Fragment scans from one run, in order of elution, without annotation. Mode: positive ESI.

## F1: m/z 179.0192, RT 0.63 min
strong (>30%): 101.0043 115.9621 160.0801
medium (5-30%): 170.9326

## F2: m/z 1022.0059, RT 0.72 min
strong (>30%): 107.9626 274.0812 570.1775 943.9672 944.0063 945.0412
medium (5-30%): 440.7480 456.5518 458.7531 555.7512 644.0707 678.8494 723.6903 758.9541 771.6063 811.6469 825.6610 944.9462 968.8032
weak (<5%): 410.8846

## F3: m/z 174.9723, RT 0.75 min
strong (>30%): 116.0057 138.9549 159.1042
medium (5-30%): 97.9982 100.1296 100.9898 114.9461 129.0196 131.0053 134.9227 140.9532

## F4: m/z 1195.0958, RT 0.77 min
strong (>30%): 274.0894
medium (5-30%): 158.0416 181.0838 275.0941 279.1325 944.0180 1040.5956

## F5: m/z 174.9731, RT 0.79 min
strong (>30%): 116.0047 118.9014 132.0689 136.9251 143.9748 150.8956 150.9543 156.9649 158.0865 174.9733

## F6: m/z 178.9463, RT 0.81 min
strong (>30%): 100.0758 100.9798 101.0042 106.9619 107.0072 153.9968
medium (5-30%): 102.0004

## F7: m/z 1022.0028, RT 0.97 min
strong (>30%): 590.8118 751.6700 817.5677 892.5610 902.0103 943.9800
medium (5-30%): 140.9417 619.9761 698.5991 768.5372 779.6506 810.7983 832.7005 842.4232 944.2703 944.9984 949.1018
weak (<5%): 494.3091

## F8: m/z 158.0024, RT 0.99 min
strong (>30%): 116.0048 116.9994 133.9743 138.9449

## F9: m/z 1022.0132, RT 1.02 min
strong (>30%): 101.0039 407.1876 943.9979
medium (5-30%): 277.9268 473.7514 475.3252 490.2060 685.7640 760.3588 767.8298 819.7189 850.9000 876.1710 930.8193 944.0730 944.9825 946.3615
weak (<5%): 779.7050

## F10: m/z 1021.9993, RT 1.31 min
strong (>30%): 319.1335 407.9633 509.8947 545.0638 561.2407 612.6184 626.7184 663.7413 718.4375 816.9238 866.8352 903.4145 944.0029 944.9909 945.9823
medium (5-30%): 654.0551 764.8605 770.6011 786.6340 949.3889 951.4382 1001.9524

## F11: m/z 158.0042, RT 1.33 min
strong (>30%): 97.9569 108.4928 110.4900
medium (5-30%): 129.4123

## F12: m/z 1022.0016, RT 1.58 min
strong (>30%): 662.8090 743.5993 820.3696 943.9816 945.0161
medium (5-30%): 406.0202 409.9559 439.2750 710.0128 729.4694 737.7602 797.0010 882.7293 944.9778 945.9879 949.4448
weak (<5%): 365.0201 369.2837

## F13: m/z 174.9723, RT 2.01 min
strong (>30%): 124.9692 140.9628 156.9642

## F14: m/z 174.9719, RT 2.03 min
strong (>30%): 97.9864 116.9737 117.0512 122.0561 138.9478 140.1087 156.9617 174.9684
medium (5-30%): 136.8881 138.9755

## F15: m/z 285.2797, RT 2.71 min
strong (>30%): 178.9182 216.9462

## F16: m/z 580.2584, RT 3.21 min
strong (>30%): 135.0400 146.0158 189.0704 203.0529 218.0976 249.1107 273.8803 288.1050 299.0443 341.1094 378.9978 407.1407 407.1836 408.1561 451.1438 473.8033 494.2153
medium (5-30%): 241.9360 260.1017 268.0912 277.1211 292.8608

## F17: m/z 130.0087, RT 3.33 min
strong (>30%): 129.0650

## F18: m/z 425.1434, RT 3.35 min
strong (>30%): 425.1419
medium (5-30%): 133.0180 156.0318 288.8800 341.0018 345.8614 358.8546 358.9790 377.0177

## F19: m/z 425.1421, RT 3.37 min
strong (>30%): 425.1456
medium (5-30%): 103.0384 118.0806 172.0036 185.9967 187.0215 206.8972 222.9005 229.0758 237.0790 256.2397 273.7424 293.0895 294.0989 300.9580 312.8717 327.0687 340.9960 377.0158 402.1037 421.7093 423.2270

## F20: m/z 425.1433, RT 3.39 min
strong (>30%): 425.1471
medium (5-30%): 128.9859 141.9144 143.0286 152.9812 199.0178 205.0490 211.0198 215.0227 228.9161 250.0301 262.1063 293.0974 294.0856 298.9104 309.0565 314.0732 327.0685 329.0729 365.4214 367.7687 410.2420

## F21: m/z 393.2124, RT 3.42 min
strong (>30%): 393.2121
medium (5-30%): 116.0029 130.9441 131.8658 149.0267 177.0096 179.9503 181.0035 215.0608 226.1393 255.9819 303.2412 303.8862

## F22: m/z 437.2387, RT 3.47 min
strong (>30%): 101.9483 152.1553 154.9991 165.0102 181.9716 188.9261 194.1263 199.1021 222.9391 278.9434 292.9464 315.1641 333.7869 347.1650 371.7913 398.9172 412.0299 424.9525 435.2382
medium (5-30%): 353.9582

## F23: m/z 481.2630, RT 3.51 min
strong (>30%): 481.2572
medium (5-30%): 164.9846 201.0107 285.0830 291.0654 361.8764 374.8521 452.8348 477.0194
weak (<5%): 276.0059

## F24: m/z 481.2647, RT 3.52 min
strong (>30%): 250.1746 258.7112 406.1521 481.2588
medium (5-30%): 197.0096 222.9686 261.9224 266.1200 280.9477 310.0332 330.8187 331.0721 368.8990 400.9187 479.2537

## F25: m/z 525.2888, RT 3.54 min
strong (>30%): 525.2846
medium (5-30%): 192.0048 210.9934 231.0496 256.0799 292.7549 295.1196 310.9974 331.2058 332.8850 345.8194 374.0042 374.8206 379.0091 409.7173 428.8416 458.0158 461.0279 520.0788
weak (<5%): 135.0036

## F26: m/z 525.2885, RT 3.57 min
strong (>30%): 131.0052 297.7274 311.0181 364.0599 385.0387 412.8415 412.9992 443.2920 525.2949
medium (5-30%): 283.1402 365.1430 392.2188 392.8221

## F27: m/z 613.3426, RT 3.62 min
strong (>30%): 613.3386
medium (5-30%): 144.9368 149.9562 201.0952 247.0839 341.2277 347.8441 369.9018 392.8664 425.1578 431.7740 459.0739 495.8755 517.7724 527.1528 604.6355 611.2948

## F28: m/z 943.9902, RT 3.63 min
strong (>30%): 135.0035 164.9232 330.2544 725.2071 827.7735 943.9987
medium (5-30%): 255.2210 401.6525 448.6515 460.1529 603.2556 684.2560 686.1085 697.0211 744.6738 765.7635 782.9042 786.5895 787.6951 918.6790
weak (<5%): 270.2448 775.9476

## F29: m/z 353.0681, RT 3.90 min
strong (>30%): 101.0320 108.0186 137.0932 150.8201 179.0356 189.1039 238.8812 254.0550 294.0612 338.0400
medium (5-30%): 108.0558 198.1427 242.9341 242.9558 243.7351 244.9111 339.2560 353.0674
weak (<5%): 101.9171

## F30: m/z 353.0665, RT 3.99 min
strong (>30%): 101.0481 132.0396 133.0524 135.0433 141.0812 147.0748 152.9469 159.0644 160.0726 165.0140 173.0678 175.0898 176.0180 178.0258 179.0398 190.0248 217.1000 227.1011 276.0988 294.0445 301.1447 338.0480

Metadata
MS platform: maXis
Study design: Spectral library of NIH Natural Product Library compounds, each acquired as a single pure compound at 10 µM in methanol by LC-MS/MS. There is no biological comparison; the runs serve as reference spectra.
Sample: run type: standard; method: Bruker maXis qTOF, positive ESI, C18 reversed phase LC-MS/MS; material: natural product library compound MLS001047529
Study: NIH Natural Products Library
